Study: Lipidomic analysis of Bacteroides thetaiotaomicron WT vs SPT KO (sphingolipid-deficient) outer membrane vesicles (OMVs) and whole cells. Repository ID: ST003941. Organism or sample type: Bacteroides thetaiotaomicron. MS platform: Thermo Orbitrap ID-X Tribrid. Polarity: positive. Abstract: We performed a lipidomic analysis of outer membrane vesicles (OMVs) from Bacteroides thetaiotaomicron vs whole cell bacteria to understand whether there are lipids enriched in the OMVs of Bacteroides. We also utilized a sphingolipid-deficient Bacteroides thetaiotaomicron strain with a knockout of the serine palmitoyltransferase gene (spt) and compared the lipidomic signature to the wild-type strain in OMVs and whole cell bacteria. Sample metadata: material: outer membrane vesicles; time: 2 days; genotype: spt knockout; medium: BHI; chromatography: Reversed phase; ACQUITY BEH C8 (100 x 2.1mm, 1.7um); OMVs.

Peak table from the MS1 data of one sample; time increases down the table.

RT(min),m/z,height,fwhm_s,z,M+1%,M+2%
13.63,503.268,5.5e4,28,-,-,-
13.63,873.733,5.2e4,3,-,-,-
13.63,810.786,4.9e4,4,-,-,-
13.64,746.783,2.0e5,50,-,-,-
13.64,635.800,9.5e4,30,-,-,-
13.64,458.275,7.6e4,59,-,-,-
13.64,427.282,5.4e4,16,-,-,-
13.64,361.866,5.2e4,7,-,-,-
13.64,452.870,3.0e5,264,-,-,-
13.64,802.737,2.3e5,35,-,-,-
13.64,430.872,1.2e5,40,-,-,-
13.64,858.741,9.8e4,32,-,-,-
13.64,496.421,8.3e4,31,-,-,-
13.64,505.840,7.9e4,49,-,-,-
13.64,918.729,7.2e4,17,-,-,-
13.64,311.098,6.9e4,52,-,-,-
13.64,275.164,5.7e4,33,-,-,-
13.64,672.805,5.1e4,3,-,-,-
13.65,616.825,1.9e5,61,-,-,-
13.65,703.787,7.9e4,40,-,-,-
13.65,686.439,5.0e4,22,-,-,-
13.65,716.789,4.9e4,4,-,-,-
13.66,681.805,6.2e4,7,-,-,-
13.66,422.835,5.5e4,17,-,-,-
13.66,720.784,1.8e5,97,-,-,-
13.66,824.742,6.0e4,18,-,-,-
13.66,533.812,4.9e4,2,-,-,-
13.67,683.781,6.3e4,7,-,-,-
13.67,829.749,5.6e4,7,-,-,-
13.67,839.762,5.5e4,6,-,-,-
13.67,649.788,5.5e4,10,-,-,-
13.67,765.758,5.3e4,8,-,-,-
13.68,286.898,4.9e4,12,-,-,-
13.68,481.854,8.7e4,42,-,-,-
13.68,980.698,6.3e4,4,-,-,-
13.68,742.770,5.2e4,6,-,-,-
13.68,452.395,5.2e4,34,-,-,-
13.68,926.728,4.9e4,7,-,-,-
13.68,381.899,4.9e4,12,-,-,-
13.69,809.757,5.7e4,2,-,-,-
13.70,627.799,7.6e4,19,-,-,-
13.70,777.768,5.3e4,10,-,-,-
13.70,897.736,5.3e4,5,-,-,-
13.70,521.852,5.0e4,2,-,-,-
13.70,814.771,5.0e4,11,-,-,-
13.71,522.839,2.1e5,184,-,-,-
13.71,761.761,7.1e4,4,-,-,-
13.71,237.164,5.0e4,40,-,-,-
13.71,672.829,5.0e4,10,-,-,-
13.72,684.813,9.6e4,42,-,-,-
13.73,733.783,5.0e4,7,-,-,-
13.73,802.787,4.8e4,5,-,-,-
13.74,228.196,6.0e4,27,-,-,-
13.74,764.768,5.0e4,3,-,-,-
13.74,534.859,4.8e4,13,-,-,-
13.74,559.811,8.9e4,75,-,-,-
13.74,237.079,6.4e4,87,-,-,-
13.74,694.785,5.3e4,11,-,-,-
13.75,254.910,7.0e4,56,-,-,-
13.77,695.786,6.0e4,14,-,-,-
13.77,702.788,5.0e4,7,-,-,-
13.77,486.867,2.1e5,72,-,-,-
13.77,356.910,5.1e4,16,-,-,-
13.77,549.842,5.0e4,7,-,-,-
13.78,658.814,1.2e5,30,-,-,-
13.78,655.335,4.9e4,25,-,-,-
13.79,390.885,5.4e4,17,-,-,-
13.80,626.797,5.1e4,21,-,-,-
13.80,242.211,5.0e4,26,-,-,-
13.81,980.701,5.5e4,4,-,-,-
13.81,799.745,5.1e4,5,-,-,-
13.81,322.898,7.5e4,67,-,-,-
13.81,565.828,7.0e4,24,-,-,-
13.81,680.481,5.1e4,28,-,-,-
13.85,262.923,7.0e4,20,-,-,-
13.85,497.841,1.2e5,42,-,-,-
13.86,601.799,5.7e4,26,-,-,-
13.87,565.567,5.4e4,28,-,-,-
13.90,669.787,6.1e4,16,-,-,-
13.91,367.883,8.5e4,28,-,-,-
13.91,435.870,8.4e4,21,-,-,-
13.91,305.912,7.1e4,18,-,-,-
13.93,539.829,5.8e4,14,-,-,-
13.94,409.871,5.3e4,20,-,-,-
13.95,434.882,8.6e4,28,-,-,-
13.96,341.883,6.2e4,17,-,-,-
13.98,471.841,9.7e4,26,-,-,-
13.99,273.896,6.2e4,16,-,-,-
14.04,1276.354,2.9e5,7,1,114,-
14.06,299.895,1.2e5,28,-,-,-
14.07,488.831,4.9e4,15,-,-,-
14.09,403.854,9.0e4,26,-,-,-
14.14,429.853,1.3e5,37,-,-,-
14.14,420.844,5.4e4,12,-,-,-
14.16,446.843,8.2e4,9,-,-,-
14.16,533.812,5.3e4,33,-,-,-
14.16,514.831,5.0e4,16,-,-,-
14.16,576.801,5.2e4,9,-,-,-
14.18,508.814,7.7e4,6,-,-,-
14.18,280.924,6.0e4,6,-,-,-
14.19,245.923,1.1e5,6,-,-,-
14.19,249.918,1.0e5,10,-,-,-
14.19,313.911,7.5e4,8,-,-,-
14.19,410.882,5.4e4,5,-,-,-
14.20,263.934,1.6e5,8,-,-,-
14.20,232.928,7.7e4,2,-,-,-
14.20,379.876,6.8e4,7,-,-,-
14.20,638.772,6.5e4,7,-,-,-
14.20,522.829,5.9e4,5,-,-,-
14.20,231.908,2.0e5,8,-,-,-
14.20,361.866,1.3e5,9,-,-,-
14.20,393.892,1.1e5,6,-,-,-
14.20,443.869,1.0e5,10,-,-,-
14.20,277.950,7.6e4,6,-,-,-
14.20,573.827,6.2e4,8,-,-,-
14.20,407.908,6.0e4,4,-,-,-
14.20,457.885,5.2e4,7,-,-,-
14.21,491.824,2.1e5,8,1,8,-
14.21,505.839,2.0e5,6,1,13,-
14.21,375.881,1.3e5,7,-,-,-
14.21,519.855,9.1e4,5,-,-,-
14.21,335.866,5.7e4,16,-,-,-
14.22,621.782,1.0e5,8,-,-,-
14.22,465.824,8.9e4,8,-,-,-
14.22,635.797,8.0e4,6,-,-,-
14.22,609.798,6.6e4,6,-,-,-
14.22,389.897,6.0e4,5,-,-,-
14.22,751.740,5.8e4,6,-,-,-
14.22,689.769,5.4e4,10,-,-,-
14.22,595.783,5.4e4,5,-,-,-
14.22,663.770,5.6e4,4,-,-,-
14.22,703.785,5.2e4,5,-,-,-
14.24,426.879,2.9e5,8,-,-,-
14.24,232.928,1.2e5,2,-,-,-
14.24,479.840,6.2e4,8,-,-,-
14.24,330.896,5.6e4,7,-,-,-
14.24,202.934,5.5e4,12,-,-,-
14.24,765.756,5.0e4,6,-,-,-
14.24,739.757,4.9e4,5,1,49,-
14.24,310.936,1.8e5,8,-,-,-
14.24,542.821,1.6e5,6,-,-,-
14.24,734.749,1.1e5,6,1,20,-
14.24,802.737,5.3e4,6,-,-,-
14.25,376.902,2.1e5,8,-,-,-
14.25,440.894,1.9e5,9,-,-,-
14.25,546.820,5.1e4,3,-,-,-
14.25,218.911,5.1e4,6,-,-,-
14.26,448.834,3.2e5,8,1,7,-
14.26,604.791,2.5e5,6,1,13,-
14.26,632.823,1.8e5,7,-,-,-
14.26,556.837,1.7e5,6,-,-,-
14.26,256.965,1.7e5,10,-,-,-
14.26,748.765,1.5e5,6,-,-,-
14.26,390.917,1.5e5,8,-,-,-
14.26,516.822,1.3e5,8,-,-,-
14.26,232.928,1.3e5,4,-,-,-
14.26,672.779,1.1e5,5,-,-,-
14.26,646.780,1.0e5,6,-,-,-
14.26,686.795,8.8e4,6,-,-,-
14.26,492.842,8.1e4,7,-,-,-
14.26,762.781,8.0e4,6,-,-,-
14.26,708.750,6.7e4,8,-,-,-
14.26,404.933,6.2e4,8,-,-,-
14.26,580.814,5.6e4,5,-,-,-
14.26,864.707,5.3e4,6,-,-,-
14.26,318.876,3.1e5,13,-,-,-
14.26,618.807,2.7e5,6,1,14,-
14.26,454.910,7.8e4,10,-,-,-
14.26,632.793,5.8e4,6,-,-,-
14.26,478.826,5.4e4,8,-,-,-
14.27,578.792,1.7e5,7,-,-,-
14.27,362.886,1.5e5,8,-,-,-
14.27,274.975,1.1e5,10,-,-,-
14.27,722.766,8.6e4,7,-,-,-
14.27,506.858,5.6e4,6,-,-,-
14.27,400.938,5.3e4,8,-,-,-
14.28,570.852,9.7e4,8,-,-,-
14.28,776.738,5.3e4,7,-,-,-
14.28,567.814,5.0e4,7,-,-,-
14.28,682.751,4.9e4,7,-,-,-
14.28,386.923,2.4e5,8,1,10,-
14.28,516.880,1.7e5,9,-,-,-
14.28,660.795,1.1e5,8,-,-,-
14.28,878.723,8.2e4,5,-,-,-
14.28,646.838,6.9e4,9,-,-,-
14.28,373.910,5.8e4,9,-,-,-
14.28,700.810,5.0e4,7,-,-,-
14.29,530.837,1.4e5,10,-,-,-
14.29,790.753,6.1e4,7,-,-,-
14.29,292.877,5.2e4,12,-,-,-
14.30,476.865,2.7e5,10,-,-,-
14.30,592.808,2.2e5,9,-,-,-
14.30,273.955,6.5e4,8,-,-,-
14.30,852.723,6.4e4,6,-,-,-
14.30,674.811,5.3e4,10,-,-,-
14.30,696.766,7.8e4,8,-,-,-
14.31,606.823,1.3e5,10,-,-,-
14.31,350.902,8.6e4,14,-,-,-
14.31,530.896,5.4e4,8,-,-,-
14.32,386.864,1.4e5,15,-,-,-
14.32,544.853,9.6e4,10,-,-,-
14.32,620.839,6.3e4,9,-,-,-
14.32,552.793,6.3e4,10,-,-,-
14.32,634.796,6.2e4,10,-,-,-
14.32,232.928,9.4e4,4,-,-,-
14.33,422.835,1.3e5,10,-,-,-
14.33,336.886,6.0e4,13,-,-,-
14.34,436.851,1.8e5,11,-,-,-
14.34,580.824,7.3e4,8,-,-,-
14.34,306.893,5.6e4,10,-,-,-
14.34,490.881,9.1e4,13,-,-,-
14.34,566.809,8.6e4,10,-,-,-
14.36,504.838,7.1e4,10,-,-,-
14.37,346.908,2.1e5,14,-,-,-
14.37,518.854,5.0e4,11,-,-,-
14.38,450.866,1.0e5,10,-,-,-
14.38,540.809,5.4e4,9,-,-,-
14.38,400.879,1.9e5,18,-,-,-
14.38,478.839,4.8e4,8,-,-,-
14.41,414.895,9.9e4,20,-,-,-
14.42,468.867,7.2e4,16,-,-,-
14.47,338.909,6.4e4,18,-,-,-
14.49,482.883,5.0e4,18,-,-,-
14.51,278.233,7.5e4,30,-,-,-
14.58,246.206,6.4e4,35,-,-,-
